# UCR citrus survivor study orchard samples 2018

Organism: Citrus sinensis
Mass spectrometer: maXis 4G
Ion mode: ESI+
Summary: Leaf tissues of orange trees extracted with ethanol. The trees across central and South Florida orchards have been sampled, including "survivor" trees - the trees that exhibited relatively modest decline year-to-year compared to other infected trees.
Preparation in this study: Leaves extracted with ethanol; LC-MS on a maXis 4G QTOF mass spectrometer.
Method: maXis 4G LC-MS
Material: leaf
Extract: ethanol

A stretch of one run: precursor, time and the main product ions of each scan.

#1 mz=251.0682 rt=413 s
251.0659 (100), 208.1027 (15), 218.0526 (14), 169.1140 (14), 226.0262 (12), 249.1825 (12), 153.0232 (11), 226.1116 (11), 221.9721 (11), 217.1140 (10), 117.0704 (9), 203.0771 (9), 139.0058 (9), 157.1006 (8), 217.0686 (8), 124.0723 (8), 234.1326 (8), 210.0147 (8), 130.9939 (7), 180.1027 (7), 232.1468 (7), 241.0414 (7), 111.0812 (6), 95.0841 (6), 146.0691 (6), 149.1160 (6), 217.1897 (6)

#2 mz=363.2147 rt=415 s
363.2179 (100), 361.2373 (9), 139.0551 (7), 352.0933 (5), 275.0804 (5), 153.0192 (5), 321.0362 (5), 321.0847 (5), 319.7033 (5), 173.0614 (4), 217.0311 (4), 107.0877 (4), 155.0040 (4), 303.0631 (4), 333.0809 (4), 183.0810 (4), 329.1994 (4), 89.0601 (4), 171.0413 (4), 224.1249 (4), 291.0692 (3), 332.0751 (3), 161.1314 (3), 357.0482 (3), 211.0579 (3), 243.0969 (3), 310.0717 (3), 361.1257 (3)

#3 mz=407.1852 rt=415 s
351.1232 (100), 333.1132 (54), 407.1890 (53), 179.0327 (40), 153.0182 (38), 199.1123 (36), 229.1605 (29), 352.1261 (25), 173.0962 (16), 197.0960 (12), 130.9996 (10), 334.1151 (10), 165.0166 (9), 315.1062 (9), 277.1293 (9), 249.0918 (8), 317.0800 (8), 265.1217 (8), 178.0789 (7), 405.2097 (7), 405.2624 (7), 239.1014 (7), 405.1082 (7), 263.0720 (7), 259.1046 (6), 273.0862 (6), 383.1980 (6), 198.0986 (6)

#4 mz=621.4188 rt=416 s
621.4185 (100), 619.2477 (12), 391.1773 (3), 618.4703 (2), 391.6967 (2), 229.0846 (2), 282.9804 (2), 222.9570 (1), 300.9888 (1), 389.1190 (1), 156.0372 (1), 277.1450 (1), 124.9878 (1), 130.9999 (1), 189.0988 (1), 319.2070 (1), 363.2183 (1), 375.0287 (1), 619.3882 (1), 618.3630 (1), 264.9708 (1), 334.1607 (1), 190.9630 (1), 270.9848 (1), 318.1826 (1), 394.1669 (1), 538.3206 (1), 317.1779 (1)

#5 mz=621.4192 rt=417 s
621.4197 (100), 619.2474 (12), 391.1762 (3), 264.9691 (2), 319.1948 (2), 277.1357 (1), 337.2095 (1), 618.4694 (1), 389.1301 (1), 282.9739 (1), 619.4880 (1), 619.4092 (1), 393.2304 (1), 320.1949 (1), 391.7074 (1), 206.9632 (1), 334.0015 (1), 104.0718 (1), 124.9948 (1), 201.0066 (1), 357.0147 (1), 359.0683 (1), 259.0986 (1), 601.2379 (1), 226.9126 (1), 399.1039 (1), 439.3102 (1), 483.7413 (1)

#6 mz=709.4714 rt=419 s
709.4719 (100), 251.0674 (8), 252.0765 (2), 707.3637 (2), 130.9718 (2), 479.1415 (2), 494.0091 (2), 177.0519 (2), 616.3320 (2), 133.0133 (2), 247.0993 (2), 381.7112 (2), 248.0601 (2), 291.2101 (2), 303.0555 (2), 475.2322 (2), 367.0804 (2), 227.0294 (2), 387.0727 (2), 569.6608 (2), 593.2885 (2), 707.5622 (2), 297.1744 (2), 409.1018 (2), 303.1079 (1), 467.0898 (1), 175.0544 (1), 458.1487 (1)

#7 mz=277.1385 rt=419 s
277.1380 (100), 131.0036 (30), 257.0697 (29), 265.0594 (26), 137.0553 (25), 241.0673 (23), 213.0658 (19), 156.0426 (15), 253.0688 (15), 195.1004 (15), 125.1347 (15), 216.0457 (15), 247.0274 (14), 275.0680 (14), 257.2066 (13), 183.0788 (13), 151.1496 (12), 203.0277 (12), 204.0875 (12), 266.0669 (12), 175.0442 (12), 212.9219 (12), 162.9942 (10), 149.0138 (10), 123.1143 (9), 221.1209 (8), 269.1224 (7), 239.0519 (7)

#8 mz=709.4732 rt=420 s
709.4743 (100), 251.0684 (9), 667.3465 (4), 437.2838 (3), 269.0841 (3), 706.5130 (3), 387.1151 (2), 337.1271 (2), 557.1843 (2), 437.2036 (2), 184.0065 (2), 323.1487 (2), 328.9333 (2), 464.3446 (2), 303.0482 (2), 345.1026 (2), 436.0139 (2), 459.8369 (2), 466.1258 (2), 536.7401 (2), 550.0743 (2), 647.5909 (2), 120.9866 (2), 435.2069 (2), 106.0528 (2), 252.0794 (2), 365.0418 (2), 631.1873 (2)

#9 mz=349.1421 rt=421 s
349.1447 (100), 347.1726 (25), 224.0555 (10), 188.8190 (9), 319.0596 (8), 195.1181 (7), 347.2543 (6), 123.0421 (5), 147.0325 (5), 101.0609 (5), 201.0076 (5), 142.0576 (5), 146.0641 (5), 347.0926 (5), 327.1176 (5), 150.0554 (5), 289.2128 (5), 227.0677 (5), 335.0853 (5), 222.9779 (4), 225.0829 (4), 233.0369 (4), 177.0051 (4), 187.0103 (4), 221.0140 (4), 238.0934 (4), 335.2660 (4), 80.9482 (4)

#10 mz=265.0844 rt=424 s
265.0871 (100), 177.0428 (30), 95.0847 (30), 109.1042 (24), 256.0556 (23), 81.0721 (22), 184.9244 (21), 262.1503 (19), 84.9599 (17), 152.1541 (17), 134.0589 (16), 151.9866 (15), 171.0782 (15), 210.0769 (15), 235.1296 (15), 128.0623 (14), 229.0513 (13), 145.0300 (12), 253.0581 (12), 128.9537 (12), 96.0887 (12), 135.1113 (12), 195.0799 (12), 243.0303 (12), 242.0875 (11), 243.1190 (10), 205.1583 (10), 260.1001 (9)

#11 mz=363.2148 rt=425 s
363.2148 (100), 361.2333 (19), 164.0681 (3), 165.0758 (3), 130.9988 (2), 229.0929 (1), 121.0247 (1), 298.1050 (1), 361.1868 (1), 145.0986 (1), 243.0878 (1), 104.0816 (1), 242.9521 (1), 338.9835 (1), 293.0644 (1), 273.1109 (1), 184.0522 (1), 259.1656 (1), 295.9841 (1), 270.9852 (1), 273.0442 (1), 361.6745 (1), 255.0777 (1), 340.1401 (1), 123.1209 (1), 132.0424 (1), 323.0649 (1), 330.0929 (1)

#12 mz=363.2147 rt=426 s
363.2139 (100), 361.2367 (22), 132.0433 (5), 137.0591 (4), 229.0837 (3), 164.0730 (3), 361.1976 (3), 262.0306 (3), 330.9394 (2), 263.0131 (2), 184.0130 (2), 226.9479 (2), 102.0274 (2), 157.0151 (2), 237.0221 (2), 328.9528 (2), 95.0859 (2), 183.0790 (2), 286.0512 (2), 293.1355 (2), 133.0505 (2), 195.0549 (2), 339.0762 (2), 187.0420 (2), 361.6747 (2), 203.0039 (2), 258.8268 (2), 269.0567 (2)

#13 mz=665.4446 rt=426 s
665.4456 (100), 345.2415 (16), 663.3931 (12), 339.2900 (12), 380.0840 (5), 340.2966 (4), 323.1363 (4), 81.0329 (4), 283.2642 (4), 411.1044 (3), 243.1727 (3), 347.2625 (3), 429.0849 (3), 625.8154 (3), 465.3327 (3), 483.3426 (3), 584.2039 (3), 202.9309 (3), 533.1511 (3), 265.2502 (3), 388.7081 (3), 203.0285 (3), 327.2540 (3), 111.0833 (3), 95.0885 (2), 219.0859 (2), 260.1090 (2), 408.6828 (2)

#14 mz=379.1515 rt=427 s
379.1554 (100), 313.1438 (20), 257.0764 (14), 377.1568 (8), 271.0938 (8), 298.1245 (8), 257.0526 (7), 314.1476 (7), 335.1169 (6), 372.7052 (6), 201.0519 (6), 213.0551 (6), 341.6752 (6), 377.1942 (5), 346.1450 (5), 237.0876 (5), 215.0380 (5), 256.0626 (5), 377.1195 (5), 232.1052 (5), 185.0967 (5), 243.1410 (5), 371.1051 (5), 297.0836 (5), 109.0629 (4), 261.1600 (4), 321.1969 (4), 335.0639 (4)

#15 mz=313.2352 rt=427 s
313.2345 (100), 251.0360 (4), 303.0491 (4), 175.0357 (3), 299.1064 (3), 289.0840 (3), 271.0288 (3), 192.0416 (3), 257.0709 (3), 277.1553 (3), 175.1533 (3), 229.0971 (3), 97.0946 (3), 158.0059 (3), 273.0802 (3), 285.0499 (3), 289.0553 (3), 297.0574 (3), 152.1496 (3), 211.0696 (3), 311.0912 (3), 188.0736 (3), 255.1766 (3), 304.0493 (3), 145.0644 (2), 228.0822 (2), 249.0797 (2), 255.1606 (2)

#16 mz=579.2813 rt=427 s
577.3953 (100), 579.2770 (59), 353.2664 (45), 349.1457 (33), 354.2721 (15), 350.1530 (11), 249.0056 (8), 115.0369 (7), 314.2719 (5), 313.0392 (5), 341.0526 (4), 351.1489 (4), 482.1398 (4), 577.3268 (3), 265.0772 (3), 149.0238 (3), 577.2576 (3), 343.0627 (3), 81.0317 (3), 177.0638 (3), 309.1438 (3), 379.1152 (3), 327.1707 (3), 561.2679 (3), 455.2568 (3), 330.0602 (3), 546.0784 (3), 91.0545 (2)

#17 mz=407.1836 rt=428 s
216.0064 (100), 407.1842 (70), 379.0728 (48), 234.0182 (15), 217.0161 (14), 186.0544 (12), 380.0763 (11), 405.1196 (5), 163.1538 (3), 257.0364 (3), 204.0654 (3), 229.0123 (3), 189.0544 (2), 218.0014 (2), 121.0629 (2), 229.0857 (2), 169.1040 (2), 209.1288 (2), 241.1119 (2), 273.0757 (2), 387.1154 (2), 120.9836 (2), 123.1165 (2), 378.1097 (2), 125.0584 (2), 204.1008 (2), 309.1621 (2), 107.0832 (2)

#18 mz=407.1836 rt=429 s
216.0067 (100), 379.0713 (44), 407.1824 (19), 186.0527 (14), 380.0793 (13), 234.0174 (12), 217.0123 (7), 381.0846 (2), 121.0671 (2), 378.0629 (2), 187.0598 (1), 229.0891 (1), 405.1689 (1)

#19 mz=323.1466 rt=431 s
323.1457 (100), 281.0770 (25), 241.0531 (9), 255.0605 (7), 259.1011 (7), 239.0666 (6), 299.0858 (6), 271.1012 (5), 217.0479 (5), 297.1086 (4), 133.0958 (4), 243.0642 (4), 252.0964 (4), 237.0494 (4), 317.9854 (3), 79.0495 (3), 214.1164 (3), 277.1710 (3), 200.0527 (3), 89.0613 (3), 119.0845 (3), 157.0187 (3), 178.0818 (3), 135.1183 (3), 168.0587 (3), 179.0402 (3), 259.1277 (3), 183.0770 (3)

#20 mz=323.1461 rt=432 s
323.1464 (100), 281.0778 (36), 282.0778 (9), 239.0744 (8), 155.0829 (6), 305.2661 (5), 321.1466 (4), 271.0965 (4), 150.0923 (4), 107.0452 (4), 283.1331 (3), 285.1165 (3), 297.1132 (3), 321.2105 (3), 182.0718 (3), 300.0914 (3), 229.0936 (3), 255.0808 (3), 268.0437 (3), 290.0854 (3), 179.0812 (3), 197.0960 (3), 211.0366 (2), 207.0831 (2), 219.2123 (2), 227.0338 (2), 107.0859 (2), 183.0813 (2)

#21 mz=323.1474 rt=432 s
323.1474 (100), 281.0815 (32), 299.0902 (13), 282.0826 (11), 290.0791 (7), 239.0699 (5), 176.0434 (5), 294.0808 (5), 253.1382 (5), 213.0541 (4), 229.0851 (4), 243.0628 (4), 278.0483 (4), 163.1506 (4), 271.1013 (3), 132.0884 (3), 89.0606 (3), 321.1995 (3), 203.0298 (3), 219.0616 (3), 305.2683 (3), 185.1061 (3), 272.0919 (3), 285.1113 (3), 203.1875 (3), 157.0616 (3), 187.0728 (3), 237.1111 (3)

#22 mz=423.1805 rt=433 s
423.1864 (100), 405.1747 (87), 219.0666 (79), 231.0694 (55), 421.2950 (50), 245.0851 (47), 159.1194 (40), 237.0762 (33), 177.0156 (25), 232.0726 (25), 406.1753 (25), 353.2004 (23), 272.0538 (23), 213.0892 (22), 369.0242 (21), 336.1920 (20), 274.0767 (19), 244.0606 (19), 217.0953 (19), 246.0739 (18), 165.0234 (17), 220.0671 (16), 273.0641 (16), 253.0742 (16), 317.1797 (16), 123.0427 (16), 335.1908 (16), 273.1166 (15)

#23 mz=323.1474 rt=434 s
323.1486 (100), 281.0793 (32), 241.0493 (9), 299.0939 (5), 290.0804 (5), 255.0602 (5), 239.0715 (4), 227.0687 (4), 305.2677 (4), 321.1517 (4), 299.1290 (3), 131.0492 (3), 157.0663 (3), 253.1156 (3), 297.1100 (3), 271.0915 (3), 294.0776 (3), 253.0491 (2), 282.0790 (2), 295.0703 (2), 306.2765 (2), 280.1573 (2), 297.1482 (2), 199.0704 (2), 207.0984 (2), 244.0723 (2), 238.9831 (2), 299.0643 (2)

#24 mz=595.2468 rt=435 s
595.2455 (100), 282.9797 (11), 331.2169 (11), 264.9699 (10), 300.9896 (10), 592.4046 (10), 349.1443 (9), 313.2064 (9), 295.1912 (7), 375.0254 (6), 369.1131 (5), 201.0022 (4), 592.2464 (4), 228.9712 (4), 337.0947 (4), 331.0470 (3), 359.1150 (3), 332.2143 (3), 339.0180 (3), 389.1261 (3), 182.9940 (3), 185.0851 (3), 302.9861 (3), 121.1063 (3), 314.2064 (3), 180.9517 (3), 253.0987 (3), 265.9775 (3)

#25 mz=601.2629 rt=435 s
601.2632 (100), 345.2412 (13), 270.9870 (6), 198.9664 (5), 243.1661 (4), 125.0570 (4), 201.0054 (2), 281.0853 (2), 582.2642 (2), 229.0891 (2), 269.0081 (2), 281.1753 (2), 421.3004 (2), 565.2451 (2), 346.1759 (2), 422.9993 (2), 361.1109 (2), 185.0092 (2), 99.0432 (2), 266.0745 (2), 81.0686 (1), 83.0842 (1), 315.6720 (1), 185.1913 (1), 275.1845 (1), 563.2474 (1), 124.9935 (1), 268.1007 (1)

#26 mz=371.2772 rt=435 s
371.2778 (100), 286.0687 (7), 312.0830 (4), 285.0403 (2), 298.0646 (2), 313.0998 (2), 151.0770 (2), 324.1227 (2), 353.2833 (2), 172.9108 (2), 219.0687 (2), 296.0592 (2), 279.8054 (2), 105.0684 (1), 314.0729 (1), 356.1359 (1), 357.1005 (1), 117.0713 (1), 210.0580 (1), 229.0959 (1), 299.0777 (1), 251.0663 (1), 253.1161 (1), 269.0869 (1), 271.0401 (1), 303.0281 (1), 191.0986 (1), 284.0909 (1)

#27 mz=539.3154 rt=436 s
539.3184 (100), 281.0773 (12), 536.8063 (3), 282.0794 (2), 299.0906 (2), 280.1382 (2), 283.2233 (1), 537.3176 (1), 536.3207 (1), 537.2612 (1), 401.1287 (1), 309.2080 (1), 377.2609 (1), 298.0736 (1), 537.2199 (1), 203.0525 (1), 457.2068 (1), 337.0983 (1), 165.0555 (1), 177.1111 (1), 217.0762 (1), 221.0352 (1), 239.2368 (1), 341.0643 (1), 111.0437 (1), 425.1605 (1), 111.0802 (1), 151.0725 (1)

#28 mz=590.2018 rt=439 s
590.2025 (100), 324.1218 (41), 349.1385 (16), 345.2361 (11), 306.1129 (10), 267.1162 (10), 325.1324 (8), 268.0566 (8), 265.0820 (8), 338.1073 (8), 310.1073 (7), 560.1465 (7), 350.1376 (7), 280.0593 (7), 313.0690 (6), 346.2368 (6), 308.0938 (6), 295.0776 (5), 243.1724 (5), 371.1005 (5), 296.1288 (5), 141.0186 (5), 284.0524 (5), 339.0914 (5), 239.0921 (5), 514.1186 (4), 207.0641 (4), 280.0983 (4)

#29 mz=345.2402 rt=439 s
125.0587 (100), 243.1747 (70), 345.2433 (57), 244.1850 (47), 245.0824 (40), 343.1108 (38), 312.0681 (32), 292.0720 (30), 227.0674 (27), 95.0287 (26), 95.0843 (26), 338.2056 (26), 314.0690 (24), 107.0865 (23), 339.0315 (23), 193.0206 (23), 121.1025 (21), 119.0838 (20), 259.0666 (20), 281.0722 (20), 151.1507 (20), 81.0320 (19), 241.0525 (19), 111.0800 (19), 150.0547 (19), 190.0640 (19), 231.0775 (19), 109.1033 (18)

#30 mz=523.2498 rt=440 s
523.2492 (100), 265.0820 (40), 281.0783 (26), 267.1012 (13), 266.0892 (8), 123.0411 (7), 282.0756 (5), 285.1255 (5), 121.1025 (4), 283.2203 (4), 299.0876 (4), 408.6967 (4), 279.3017 (3), 83.0510 (3), 221.1901 (3), 227.0999 (3), 297.0558 (3), 380.1722 (3), 341.2230 (3), 423.3014 (3), 375.2063 (3), 503.8699 (3), 265.1291 (3), 419.0236 (3), 330.2971 (3), 387.0976 (3), 175.1045 (3), 423.2167 (3)

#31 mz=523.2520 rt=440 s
523.2512 (100), 265.0858 (50), 267.0994 (12), 281.0785 (11), 266.0880 (10), 293.2142 (7), 89.0616 (6), 210.0945 (5), 299.0881 (5), 184.0735 (4), 269.0836 (4), 467.1894 (4), 229.0887 (3), 225.0734 (3), 495.2303 (3), 111.1158 (3), 492.8001 (3), 521.2921 (3), 405.1196 (2), 282.0954 (2), 303.0522 (2), 123.0472 (2), 151.0450 (2), 377.1789 (2), 161.1374 (2), 232.0714 (2), 491.1522 (2), 264.8393 (2)

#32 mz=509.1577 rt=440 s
281.0802 (100), 251.0699 (65), 299.0897 (25), 265.0860 (25), 282.0793 (24), 507.2650 (16), 195.0039 (7), 215.1073 (7), 109.0683 (7), 283.0947 (7), 372.1116 (6), 313.2790 (6), 380.6762 (5), 269.0788 (5), 185.0679 (5), 287.0938 (4), 323.1612 (4), 165.0648 (4), 229.0479 (4), 259.9590 (4), 371.1399 (4), 368.2255 (4), 291.0245 (4), 328.1070 (4), 149.0566 (4), 169.1016 (4), 299.0515 (4), 401.2976 (4)

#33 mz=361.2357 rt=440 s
361.2344 (100), 257.0652 (7), 359.1078 (6), 359.2093 (6), 151.1539 (5), 285.0423 (5), 239.0430 (5), 142.9462 (4), 283.0591 (4), 292.9250 (4), 328.0612 (4), 227.0651 (4), 231.0669 (4), 320.8193 (4), 337.1615 (4), 349.0261 (4), 152.0840 (3), 158.9641 (3), 208.9408 (3), 219.0392 (3), 284.0756 (3), 284.1992 (3), 304.1391 (3), 326.0618 (3), 355.1721 (3), 359.3684 (3), 81.0713 (3), 205.0513 (3)

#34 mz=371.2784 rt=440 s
371.2790 (100), 343.0816 (6), 358.1141 (5), 175.1122 (5), 346.1673 (4), 319.1270 (4), 350.1575 (4), 327.6956 (4), 175.0399 (4), 297.0648 (4), 272.0435 (3), 183.0296 (3), 221.0923 (3), 352.0623 (3), 143.0843 (3), 169.1225 (3), 244.1172 (3), 255.0666 (3), 334.0930 (3), 141.0298 (3), 238.1576 (3), 143.0494 (3), 156.0382 (3), 169.0190 (3), 345.0672 (3), 303.1440 (3), 331.0532 (3), 332.0575 (3)

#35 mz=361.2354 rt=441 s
361.2373 (100), 359.1105 (11), 235.1649 (7), 274.0821 (7), 326.0839 (6), 341.2595 (6), 159.1178 (6), 258.9686 (5), 186.1047 (5), 253.0768 (5), 359.2227 (5), 126.0331 (5), 190.0072 (5), 217.1291 (5), 230.0769 (5), 291.2272 (5), 324.1052 (4), 357.2039 (4), 116.0681 (4), 266.0709 (4), 340.0830 (4), 185.0557 (4), 283.1848 (4), 298.0863 (4), 344.0819 (4), 102.9579 (4), 121.0972 (4), 175.0449 (4)

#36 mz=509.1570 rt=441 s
281.0795 (100), 251.0655 (56), 371.1099 (54), 265.0849 (51), 299.0869 (38), 282.0836 (37), 229.0844 (17), 266.0935 (16), 313.2701 (15), 153.0519 (15), 267.1015 (15), 313.0681 (13), 460.9998 (11), 507.2761 (11), 507.3257 (10), 283.2263 (10), 492.1519 (9), 492.2587 (9), 507.2332 (9), 86.0958 (9), 280.1341 (8), 280.7718 (8), 319.1279 (8), 392.0902 (8), 311.2979 (8), 276.0893 (8), 381.1330 (8), 123.0430 (8)

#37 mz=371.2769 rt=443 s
371.2789 (100), 84.9608 (5), 342.0852 (5), 326.0725 (4), 369.1757 (4), 303.0667 (4), 238.0711 (3), 365.0892 (3), 105.0337 (3), 148.1199 (3), 168.0515 (3), 360.6934 (3), 152.1199 (3), 351.0464 (3), 99.0817 (3), 320.0866 (3), 324.0386 (3), 91.0547 (3), 139.0756 (3), 191.1157 (3), 291.1295 (3), 301.0929 (3), 303.0312 (3), 113.1281 (3), 273.0663 (3), 344.0815 (3), 357.0958 (3), 129.0538 (2)

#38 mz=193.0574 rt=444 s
152.0296 (100), 161.0357 (70), 170.0423 (59), 179.0462 (49), 134.0189 (45), 168.1219 (42), 89.9670 (41), 128.0505 (41), 178.0583 (41), 143.1556 (39), 124.0167 (35), 143.1796 (35), 169.9177 (34), 116.9858 (33), 84.9595 (32), 182.0291 (32), 136.0479 (32), 169.0494 (32), 181.0632 (32), 187.0578 (31), 125.9637 (30), 129.0167 (27), 193.0553 (27), 157.0525 (26), 135.0404 (24), 129.9495 (23), 147.1193 (20), 177.0857 (18)

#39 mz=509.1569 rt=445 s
281.0783 (100), 251.0698 (58), 299.0906 (24), 265.0839 (16), 507.3260 (16), 506.2388 (16), 392.1783 (10), 283.0833 (8), 371.1096 (8), 269.0795 (8), 507.2855 (8), 282.0882 (7), 267.0974 (7), 124.9358 (6), 279.2347 (6), 507.2471 (6), 337.2019 (6), 392.1081 (6), 506.3130 (6), 183.0485 (5), 229.0858 (5), 215.0502 (5), 493.9747 (5), 83.0864 (4), 125.9948 (4), 182.9779 (4), 252.0742 (4), 187.0749 (4)

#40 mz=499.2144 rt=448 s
499.2092 (100), 335.1868 (68), 259.0985 (59), 317.1735 (57), 267.1116 (46), 497.3241 (41), 201.0580 (40), 453.1896 (39), 164.9603 (38), 335.1569 (38), 223.0012 (37), 275.0132 (37), 425.1701 (37), 261.1192 (36), 229.0860 (36), 182.9665 (35), 271.1093 (35), 326.9895 (35), 496.3439 (35), 200.9831 (34), 252.0721 (33), 123.0454 (29), 187.0368 (29), 169.0694 (27), 202.0942 (27), 371.1163 (27), 481.2104 (27), 147.0831 (25)

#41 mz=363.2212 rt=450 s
105.0011 (100), 363.2181 (57), 85.1019 (45), 177.0226 (32), 361.2348 (24), 113.1344 (23), 127.1492 (19), 241.2175 (18), 169.1985 (15), 229.0826 (11), 128.1526 (9), 321.1522 (9), 175.1530 (8), 174.9371 (8), 305.2335 (8), 147.1204 (8), 235.0795 (8), 361.1908 (8), 178.0299 (7), 155.0021 (7), 245.0855 (7), 99.1197 (7), 241.2795 (7), 313.0310 (6), 195.0375 (6), 314.1232 (6), 357.2361 (6), 203.1474 (6)

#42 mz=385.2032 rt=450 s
385.2071 (100), 313.1822 (44), 144.9946 (12), 84.9601 (8), 264.2048 (7), 213.1074 (6), 371.1256 (6), 277.0418 (6), 251.0856 (5), 352.1005 (5), 121.0247 (5), 313.1269 (5), 248.0673 (5), 81.0328 (5), 285.2081 (5), 275.0717 (5), 361.0554 (5), 314.1823 (4), 181.9115 (4), 175.1242 (4), 222.0757 (4), 345.2622 (4), 225.0995 (4), 382.1131 (4), 315.1613 (4), 189.0848 (4), 163.0053 (4), 227.0503 (4)

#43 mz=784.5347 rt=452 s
784.5299 (100), 227.1768 (58), 455.1571 (31), 442.3069 (30), 445.2818 (27), 261.1581 (24), 298.2060 (18), 199.1809 (15), 120.0811 (15), 374.2413 (14), 400.2569 (14), 281.0838 (14), 756.5285 (12), 301.2278 (12), 457.1619 (12), 234.1638 (11), 412.2502 (10), 266.0640 (10), 86.0951 (10), 123.0417 (9), 233.1624 (9), 172.9580 (9), 484.4604 (9), 295.2384 (9), 580.2978 (9), 157.1317 (9), 411.2953 (9), 465.2966 (9)

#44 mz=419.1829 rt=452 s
419.1870 (100), 389.0855 (9), 229.0861 (6), 298.7180 (6), 279.0553 (5), 281.0764 (5), 143.0014 (5), 169.0674 (5), 305.2082 (4), 181.1209 (4), 165.0585 (4), 168.0547 (4), 188.0390 (4), 378.1150 (4), 332.0457 (4), 386.1008 (4), 382.3359 (4), 402.1350 (4), 140.0459 (3), 273.0663 (3), 331.0500 (3), 405.1417 (3), 417.2703 (3), 308.2688 (3), 237.0493 (3), 255.1721 (3), 385.2220 (3), 282.1685 (3)

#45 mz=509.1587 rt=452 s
281.0801 (100), 251.0706 (56), 265.0840 (31), 507.2715 (17), 252.0770 (12), 282.0843 (11), 269.0790 (10), 506.2964 (7), 371.1056 (7), 507.3364 (7), 234.0397 (6), 267.0934 (6), 299.0926 (6), 251.1334 (5), 506.3556 (5), 283.0844 (5), 287.0849 (5), 234.0922 (5), 266.0914 (5), 271.0294 (5), 285.1176 (5), 317.1840 (5), 190.0551 (4), 396.1112 (4), 410.1369 (4), 473.1878 (4), 82.0351 (4), 266.0069 (4)

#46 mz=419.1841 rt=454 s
419.1818 (100), 389.0869 (93), 404.1141 (39), 374.0598 (34), 350.1556 (31), 158.9659 (29), 297.2427 (27), 368.0392 (26), 359.0809 (25), 303.0807 (24), 346.0713 (24), 119.0845 (22), 317.0643 (22), 95.0836 (22), 281.0733 (22), 278.1161 (21), 327.2398 (21), 349.1491 (21), 313.1147 (20), 332.0468 (20), 135.0869 (19), 216.1062 (19), 328.0569 (19), 370.1956 (19), 273.1161 (18), 325.2098 (18), 83.0221 (18), 159.1266 (18)

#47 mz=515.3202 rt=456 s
515.3188 (100), 259.0985 (7), 513.3297 (5), 229.0831 (5), 513.2656 (4), 101.0609 (4), 217.0478 (4), 253.0744 (4), 513.7637 (3), 277.0942 (3), 305.0826 (3), 512.8026 (3), 133.0620 (3), 314.0634 (3), 346.1432 (3), 374.1635 (3), 95.0830 (3), 463.2311 (3), 267.0945 (3), 279.0557 (3), 189.0583 (3), 211.0992 (3), 340.2785 (3), 354.9924 (3), 379.2216 (3), 230.0281 (2), 375.1613 (2), 376.1118 (2)

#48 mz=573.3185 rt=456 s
345.2406 (100), 349.1417 (66), 243.1699 (47), 81.0309 (20), 125.0592 (19), 571.2682 (15), 379.0618 (13), 327.2854 (13), 346.2431 (12), 95.0844 (12), 315.0363 (9), 485.1738 (9), 361.0606 (8), 85.1004 (8), 147.1194 (8), 347.3627 (8), 475.2602 (8), 515.3225 (8), 571.2125 (8), 570.2781 (7), 484.0765 (7), 163.1456 (7), 184.9491 (7), 242.9817 (7), 499.2021 (7), 173.0945 (6), 240.0023 (6), 183.0961 (6)

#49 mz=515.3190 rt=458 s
515.3223 (100), 259.0956 (41), 513.3563 (24), 340.2897 (14), 513.3167 (12), 218.1573 (11), 469.2143 (10), 495.0748 (10), 176.0423 (10), 337.0555 (10), 359.1129 (10), 374.6584 (9), 179.0678 (9), 250.9521 (9), 291.1465 (9), 285.1676 (9), 322.0909 (9), 381.1965 (9), 210.0455 (9), 370.1080 (9), 374.1530 (9), 251.0604 (8), 427.2901 (8), 513.7718 (8), 266.9802 (8), 267.0997 (8), 330.4085 (8), 413.8805 (8)

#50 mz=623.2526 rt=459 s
623.2519 (100), 491.2197 (28), 607.2588 (18), 551.2723 (17), 563.2270 (16), 301.1351 (14), 91.0573 (14), 581.2656 (13), 608.2427 (13), 340.1147 (12), 550.2120 (11), 433.1956 (11), 435.1733 (10), 609.2239 (10), 416.2013 (9), 229.0811 (9), 548.2235 (8), 606.2516 (8), 287.0804 (8), 582.8294 (8), 605.2521 (8), 286.1328 (8), 301.0532 (8), 455.0227 (8), 489.2105 (8), 621.2758 (8), 213.0736 (8), 503.2303 (8)

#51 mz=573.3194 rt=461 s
345.2435 (100), 349.1425 (45), 243.1717 (42), 81.0315 (37), 125.0591 (28), 327.1633 (15), 242.7804 (14), 346.2405 (11), 537.3116 (11), 251.0680 (11), 349.0759 (9), 261.1928 (9), 479.2819 (9), 404.2227 (9), 361.0703 (9), 390.1793 (8), 273.1061 (8), 349.1070 (8), 236.1031 (8), 350.1610 (8), 146.9938 (7), 341.2307 (7), 123.0457 (7), 215.0582 (7), 317.2079 (7), 343.2342 (7), 273.1919 (7), 327.2899 (7)
